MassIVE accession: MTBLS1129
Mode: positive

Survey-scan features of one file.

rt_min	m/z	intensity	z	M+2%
6.02	621.282	3.3e4	1	3
6.02	566.320	3.3e4	1	-
6.02	483.248	3.2e4	1	-
6.03	104.108	1.2e5	1	-
6.13	424.342	4.7e4	1	3
6.14	508.340	4.8e4	1	3
6.15	454.291	6.5e4	1	3
6.15	313.273	4.6e4	1	-
6.16	462.298	6.5e4	1	4
6.17	496.339	2.7e6	1	2
6.17	267.648	2.5e5	2	-
6.17	496.567	1.2e5	1	-
6.17	184.074	4.3e4	-	-
6.17	496.741	3.8e4	1	-
6.17	309.625	3.4e4	2	-
6.17	518.322	6.8e5	1	-
6.17	580.292	1.0e5	1	4
6.17	515.312	4.0e4	2	-
6.17	534.292	3.6e4	1	8
6.26	546.354	1.2e5	1	3
6.26	269.210	7.7e4	-	-
6.27	313.236	2.9e5	1	1
6.27	752.515	6.1e4	1	7
6.27	492.240	8.3e4	1	-
6.27	357.260	5.2e4	1	-
6.27	335.278	4.1e4	-	-
6.27	568.337	3.3e4	1	-
6.27	291.253	2.9e4	1	-
6.28	454.295	1.4e6	1	2
6.28	708.487	1.4e5	1	6
6.28	476.274	1.2e5	1	-
6.28	436.282	1.1e5	1	2
6.28	246.623	8.2e4	2	-
6.28	454.509	6.8e4	1	-
6.28	449.197	4.0e4	1	-
6.29	664.462	1.7e5	1	5
6.29	519.324	3.8e5	-	-
6.29	494.290	1.5e5	2	-
6.29	987.567	5.2e4	1	-
6.29	669.418	3.6e4	1	6
